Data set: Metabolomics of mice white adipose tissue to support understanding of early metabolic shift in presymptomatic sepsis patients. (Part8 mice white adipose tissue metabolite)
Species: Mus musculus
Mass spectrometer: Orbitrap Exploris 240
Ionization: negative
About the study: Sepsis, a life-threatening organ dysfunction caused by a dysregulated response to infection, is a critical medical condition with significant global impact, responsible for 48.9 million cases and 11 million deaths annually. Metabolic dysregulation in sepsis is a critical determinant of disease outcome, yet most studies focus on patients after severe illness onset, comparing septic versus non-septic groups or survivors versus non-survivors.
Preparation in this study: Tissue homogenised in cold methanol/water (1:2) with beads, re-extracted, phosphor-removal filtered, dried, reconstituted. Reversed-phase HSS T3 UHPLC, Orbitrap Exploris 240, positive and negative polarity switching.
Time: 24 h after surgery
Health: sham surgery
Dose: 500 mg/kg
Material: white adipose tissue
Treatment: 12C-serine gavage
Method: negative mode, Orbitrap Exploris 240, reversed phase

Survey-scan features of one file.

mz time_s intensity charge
132.868 83 1.1e6 -
215.160 83 7.8e5 1
160.842 83 6.8e5 1
152.120 83 3.8e5 1
126.881 83 3.8e5 -
102.949 83 3.2e5 -
136.910 83 3.0e5 -
170.871 83 2.8e5 -
164.836 83 2.4e5 -
128.878 83 2.4e5 -
172.868 83 1.8e5 -
134.865 84 1.0e6 -
155.874 84 4.8e5 -
136.863 84 3.7e5 -
157.872 84 3.3e5 -
68.996 85 4.8e5 -
125.873 87 1.2e6 -
135.902 87 1.1e6 -
127.870 88 7.8e5 -
219.863 90 1.9e5 -
129.936 92 1.6e5 -
235.926 93 4.8e6 1
145.931 93 3.7e6 1
225.897 93 3.3e6 1
135.902 93 2.6e6 1
206.973 93 1.3e6 -
207.931 93 8.7e5 1
233.931 93 2.9e5 -
425.081 93 2.9e5 -
88.040 93 2.5e5 -
101.941 93 2.4e5 -
123.902 93 2.0e5 -
223.902 93 2.0e5 -
143.935 93 1.9e5 -
162.893 93 1.7e5 -
248.904 93 1.6e5 -
133.907 93 1.5e5 -
238.875 93 1.3e5 -
68.996 94 4.5e5 -
305.013 94 4.1e5 1
102.949 94 3.5e5 -
89.024 94 3.0e5 -
315.885 94 2.1e5 1
279.908 94 1.5e5 -
226.996 94 1.4e5 -
325.913 94 1.4e5 -
125.873 101 1.6e6 -
187.874 102 2.0e5 -
215.868 107 1.9e6 -
125.873 107 1.6e6 -
217.866 107 1.2e6 -
127.870 107 1.0e6 -
336.859 109 1.7e5 -
102.949 109 2.7e5 -
68.996 114 3.7e5 -
102.949 116 2.6e5 -
102.949 120 2.6e5 -
125.873 121 1.5e6 -
189.870 121 1.5e5 -
89.024 125 1.9e6 1
68.996 126 3.7e5 -
171.947 126 2.9e5 -
231.968 126 2.6e5 -
213.889 126 2.4e5 -
243.968 126 2.3e5 1
215.886 126 1.6e5 -
223.918 126 1.4e5 -
100.934 128 2.9e5 -
102.949 130 2.4e5 -
68.996 131 2.7e5 -
215.868 132 2.0e6 1
125.873 132 1.7e6 -
129.936 132 2.9e5 -
161.850 132 2.6e5 -
187.874 132 2.3e5 -
219.863 132 2.3e5 -
213.873 132 1.3e5 -
205.840 133 6.6e5 1
163.847 133 2.6e5 -
209.834 133 2.3e5 -
129.867 133 1.7e5 -
189.871 133 1.6e5 -
135.902 135 1.8e6 -
137.899 138 5.3e5 -
100.934 143 2.8e5 -
68.996 144 3.0e5 -
102.949 146 2.6e5 -
134.865 147 3.1e5 -
68.996 147 3.2e5 -
125.873 152 1.7e6 -
137.899 155 5.2e5 -
199.899 155 2.0e5 -
125.873 156 1.7e6 1
100.934 156 3.2e5 -
129.936 156 2.7e5 -
137.899 162 6.1e5 -
116.928 163 2.6e5 -
102.949 166 2.7e5 -
135.902 169 1.7e6 -
125.873 169 1.6e6 -
137.899 169 5.8e5 -
153.913 169 1.8e5 -
238.875 169 1.4e5 -
68.996 171 3.0e5 -
102.949 174 2.7e5 -
116.929 175 2.7e5 -
102.949 181 2.4e5 -
127.870 181 1.1e6 -
123.902 181 1.8e5 -
68.996 189 3.0e5 -
68.996 194 3.0e5 -
102.949 195 2.7e5 -
135.902 196 1.8e6 -
100.934 196 2.8e5 -
102.949 199 2.4e5 -
68.996 200 3.0e5 -
123.902 202 1.6e5 -
68.996 207 2.8e5 -
123.902 209 1.7e5 -
102.949 213 2.8e5 1
123.902 217 1.7e5 -
227.894 222 8.0e5 -
135.902 223 1.8e6 -
125.873 224 1.5e6 -
127.870 226 9.8e5 -
100.934 226 2.9e5 -
167.021 226 1.7e5 -
223.902 226 1.4e5 -
135.902 236 1.8e6 -
125.873 236 1.5e6 -
127.870 236 9.3e5 -
197.902 236 6.0e5 -
68.996 238 3.3e5 -
348.859 240 2.3e5 -
399.065 240 1.4e5 1
331.078 241 3.3e5 1
353.060 241 2.2e5 1
277.041 241 1.7e5 -
265.015 241 1.5e5 -
606.944 241 1.5e5 1
285.073 241 2.2e6 -
380.224 241 2.0e6 1
426.230 241 1.3e6 1
286.081 241 4.9e5 1
275.044 241 4.9e5 -
494.218 241 3.5e5 1
521.382 241 3.4e5 1
276.052 241 2.8e5 1
336.235 241 2.7e5 1
444.011 241 2.4e5 1
370.196 241 2.0e5 -
294.088 241 1.7e5 1
231.054 241 1.6e5 -
378.229 241 1.4e5 -
448.212 241 1.4e5 1
68.996 242 5.8e5 -
379.218 242 5.2e5 -
241.083 242 4.6e5 -
425.224 242 3.0e5 -
283.077 242 1.3e5 -
284.066 243 3.6e5 -
102.949 243 3.0e5 -
126.881 243 1.5e5 -
304.869 243 2.3e5 -
162.839 243 1.9e5 -
125.873 247 1.5e6 -
127.870 247 9.2e5 -
100.934 247 6.3e5 -
129.936 247 4.0e5 -
144.923 247 1.9e5 -
187.874 247 1.8e5 -
173.926 247 1.7e5 -
153.913 247 1.6e5 -
163.941 248 2.2e5 -
179.936 248 1.6e5 -
137.899 248 6.3e5 1
102.949 252 3.3e5 -
123.902 252 2.1e5 -
223.902 252 1.7e5 -
511.793 252 1.5e5 -
236.930 252 1.3e5 -
225.897 253 2.7e6 1
135.902 253 2.1e6 1
133.907 253 1.4e5 -
135.031 257 3.3e5 -
102.949 257 3.2e5 -
126.881 259 1.3e5 -
68.996 265 4.6e5 -
102.949 265 3.0e5 1
116.928 265 1.5e5 -
611.145 271 2.7e5 1
237.934 271 1.6e5 -
68.996 272 5.0e5 -
134.865 272 3.8e5 -
102.949 272 3.3e5 -
136.863 272 1.5e5 -
151.026 274 4.8e5 -
248.925 274 1.4e5 -
116.928 275 1.9e5 -
243.062 276 1.1e6 1
